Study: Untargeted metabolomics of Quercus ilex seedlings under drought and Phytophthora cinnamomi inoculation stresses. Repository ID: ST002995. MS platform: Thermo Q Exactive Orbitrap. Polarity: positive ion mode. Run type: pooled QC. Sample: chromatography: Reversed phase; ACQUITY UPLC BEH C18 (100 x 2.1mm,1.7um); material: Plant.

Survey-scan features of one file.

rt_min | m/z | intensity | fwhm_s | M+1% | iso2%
11.08 | 381.2970 | 2.5e7 | 2 | 23 | 3
11.09 | 84.9595 | 2.6e7 | 3 | - | -
11.12 | 522.5965 | 3.4e7 | 2 | 41 | 8
11.15 | 84.9595 | 2.5e7 | 3 | - | -
11.16 | 84.9595 | 2.4e7 | 3 | - | -
11.19 | 87.0803 | 6.8e7 | 8 | - | -
11.23 | 550.6276 | 3.0e7 | 2 | 42 | 9
11.24 | 84.9595 | 2.7e7 | 5 | - | -
11.27 | 203.0523 | 1.3e7 | 213 | - | -
11.30 | 441.2968 | 2.7e7 | 7 | 28 | 5
11.32 | 360.3232 | 3.0e7 | 2 | 25 | 3
11.33 | 90.9765 | 2.2e7 | 43 | - | -
11.37 | 84.9595 | 2.7e7 | 3 | - | -
11.39 | 87.0803 | 6.8e7 | 1 | - | -
11.42 | 87.0803 | 7.2e7 | 5 | - | -
11.43 | 84.9595 | 2.8e7 | 5 | - | -
11.51 | 87.0803 | 7.3e7 | 3 | - | -
11.52 | 84.9595 | 2.9e7 | 3 | - | -
11.56 | 87.0803 | 7.1e7 | 3 | - | -
11.56 | 84.9595 | 2.9e7 | 4 | - | -
11.63 | 84.9595 | 2.9e7 | 4 | - | -
11.65 | 87.0803 | 6.7e7 | 1 | - | -
11.67 | 84.9595 | 2.9e7 | 2 | - | -
11.70 | 87.0803 | 6.9e7 | 1 | - | -
11.72 | 87.0803 | 7.2e7 | 7 | - | -
11.77 | 84.9595 | 3.0e7 | 8 | - | -
11.78 | 90.9765 | 2.5e7 | 22 | - | -
11.84 | 87.0803 | 7.6e7 | 4 | - | -
11.84 | 84.9595 | 3.0e7 | 4 | - | -
11.85 | 90.9765 | 2.6e7 | 4 | - | -
11.90 | 87.0803 | 7.4e7 | 6 | - | -
11.90 | 84.9595 | 3.0e7 | 2 | - | -
11.98 | 84.9595 | 3.4e7 | 4 | - | -
11.98 | 87.0803 | 8.0e7 | 6 | - | -
12.05 | 84.9595 | 3.3e7 | 6 | - | -
12.06 | 497.3958 | 4.5e7 | 3 | 34 | 6
12.10 | 87.0803 | 6.9e7 | 6 | - | -
12.15 | 87.0804 | 5.7e7 | 1 | - | -
12.19 | 226.9511 | 1.5e7 | 118 | - | -
12.20 | 116.9857 | 2.0e8 | 97 | - | -
12.20 | 84.9595 | 3.3e7 | 8 | - | -
12.25 | 87.0803 | 7.3e7 | 3 | - | -
12.28 | 87.0803 | 7.2e7 | 5 | - | -
12.29 | 149.0119 | 2.6e8 | 102 | - | -
12.29 | 90.9765 | 2.7e7 | 25 | - | -
12.34 | 84.9595 | 3.3e7 | 8 | - | -
12.35 | 87.0803 | 7.0e7 | 3 | - | -
12.38 | 84.9595 | 3.2e7 | 2 | - | -
12.43 | 116.9857 | 2.0e8 | 6 | - | -
12.43 | 87.0803 | 6.9e7 | 3 | - | -
12.48 | 90.9765 | 2.9e7 | 19 | - | -
12.51 | 116.9857 | 2.1e8 | 14 | - | -
12.53 | 87.0803 | 6.6e7 | 2 | - | -
12.54 | 84.9595 | 3.3e7 | 4 | - | -
12.59 | 84.9595 | 3.3e7 | 2 | - | -
12.61 | 87.0803 | 7.2e7 | 8 | - | -
12.63 | 84.9595 | 3.2e7 | 2 | - | -
12.67 | 158.9638 | 2.1e7 | 130 | - | -
12.67 | 84.9595 | 3.5e7 | 7 | - | -
12.68 | 74.0963 | 1.6e7 | 142 | - | -
12.70 | 116.9857 | 2.1e8 | 3 | - | -
12.70 | 553.4585 | 9.2e7 | 3 | 38 | 7
12.70 | 569.4322 | 2.8e7 | 3 | 38 | 10
12.72 | 90.9765 | 2.8e7 | 24 | - | -
12.73 | 87.0803 | 6.6e7 | 2 | - | -
12.77 | 142.9478 | 2.1e7 | 86 | 1 | -
12.77 | 164.9297 | 1.3e7 | 95 | - | -
12.78 | 87.0803 | 7.2e7 | 3 | - | -
12.78 | 84.9595 | 3.5e7 | 3 | - | -
12.89 | 84.9595 | 3.5e7 | 6 | - | -
12.90 | 87.0803 | 7.0e7 | 7 | - | -
12.92 | 84.9595 | 3.5e7 | 2 | - | -
12.92 | 202.1128 | 1.6e7 | 111 | - | -
12.93 | 165.0606 | 2.7e7 | 98 | - | -
12.96 | 101.0082 | 1.8e7 | 69 | - | -
12.97 | 201.1095 | 1.9e8 | 111 | - | -
12.97 | 133.0344 | 1.4e8 | 98 | 3 | 1
12.97 | 155.0676 | 1.6e7 | 61 | 7 | -
12.99 | 134.0351 | 1.8e7 | 96 | - | -
13.00 | 84.9595 | 5.5e7 | 4 | - | -
13.03 | 87.0803 | 7.9e7 | 4 | - | -
13.05 | 135.0321 | 2.9e7 | 100 | 4 | -
13.06 | 103.0065 | 2.9e7 | 7 | - | -
13.08 | 134.9963 | 3.8e7 | 17 | - | -
13.08 | 144.9806 | 1.4e7 | 16 | - | -
13.09 | 149.0119 | 5.7e8 | 16 | 0 | 1
13.09 | 158.0122 | 4.1e7 | 16 | 4 | -
13.09 | 181.0380 | 3.5e7 | 17 | 5 | -
13.09 | 125.9861 | 3.2e7 | 17 | - | -
13.09 | 173.0285 | 2.4e7 | 68 | - | -
13.09 | 153.0047 | 1.3e7 | 16 | 4 | -
13.10 | 116.9857 | 5.1e8 | 16 | 2 | 1
13.10 | 84.9595 | 8.7e7 | 4 | 1 | 1
13.10 | 103.0065 | 3.0e7 | 10 | - | -
13.11 | 120.9789 | 2.0e7 | 16 | - | -
13.11 | 175.9849 | 2.1e7 | 24 | 5 | -
13.12 | 177.0067 | 2.1e7 | 16 | - | -
13.12 | 166.9846 | 1.9e7 | 21 | - | -
13.12 | 150.0153 | 1.8e7 | 17 | - | -
13.17 | 153.0699 | 2.0e7 | 6 | 5 | -
13.17 | 168.9570 | 2.0e7 | 14 | - | -
13.18 | 87.0803 | 9.5e7 | 2 | - | -
13.20 | 172.9785 | 8.2e7 | 8 | - | -
13.20 | 200.9833 | 4.9e7 | 15 | - | -
13.20 | 174.9753 | 4.7e7 | 8 | 14 | 68
13.20 | 101.0959 | 4.8e7 | 137 | - | -
13.20 | 140.9523 | 2.8e7 | 8 | - | -
13.20 | 142.9493 | 1.5e7 | 8 | 16 | 66
13.21 | 87.0803 | 9.6e7 | 3 | - | -
13.21 | 75.0439 | 1.5e7 | 42 | - | -
13.22 | 132.9581 | 1.7e7 | 25 | - | -
13.23 | 164.9843 | 4.0e7 | 20 | 3 | -
13.23 | 216.9993 | 3.0e7 | 4 | 5 | -
13.23 | 98.9840 | 5.1e7 | 7 | - | -
13.23 | 249.0254 | 1.7e7 | 4 | 5 | -
13.28 | 139.0544 | 1.3e7 | 7 | 4 | -
13.28 | 98.9840 | 7.5e7 | 2 | - | -
13.31 | 131.0102 | 1.3e7 | 19 | - | -
13.33 | 125.0388 | 1.5e7 | 18 | - | -
13.34 | 151.0050 | 1.8e7 | 23 | - | -
13.38 | 98.9840 | 9.6e7 | 6 | - | -
13.38 | 173.0286 | 3.9e7 | 18 | - | -
13.38 | 118.9789 | 3.3e7 | 18 | - | -
13.40 | 196.0028 | 3.0e7 | 15 | 4 | -
13.41 | 163.9764 | 6.3e7 | 5 | - | -
13.42 | 116.9857 | 2.7e7 | 6 | - | -
13.47 | 163.9764 | 7.0e7 | 5 | 3 | -
13.51 | 163.9764 | 6.7e7 | 2 | - | -
13.57 | 163.9764 | 6.2e7 | 4 | - | -
13.59 | 98.9840 | 7.7e7 | 3 | - | -
13.69 | 163.9764 | 5.4e7 | 2 | - | -
13.72 | 163.9764 | 5.0e7 | 7 | - | -
13.76 | 98.9840 | 7.2e7 | 3 | - | -
13.80 | 98.9840 | 7.2e7 | 4 | - | -
13.85 | 163.9764 | 4.2e7 | 1 | - | -
13.89 | 163.9764 | 4.1e7 | 4 | - | -
13.94 | 163.9764 | 3.6e7 | 2 | - | -
13.99 | 163.9764 | 3.5e7 | 4 | - | -
14.04 | 98.9840 | 6.9e7 | 3 | - | -
14.04 | 163.9764 | 3.1e7 | 4 | - | -
14.15 | 163.9764 | 2.8e7 | 6 | - | -
14.20 | 98.9840 | 6.3e7 | 8 | - | -
14.36 | 98.9840 | 5.6e7 | 5 | - | -
14.51 | 163.9764 | 2.2e7 | 2 | - | -
14.57 | 163.9764 | 2.2e7 | 1 | - | -
14.84 | 163.9764 | 2.3e7 | 18 | - | -
14.91 | 163.9764 | 2.1e7 | 2 | - | -
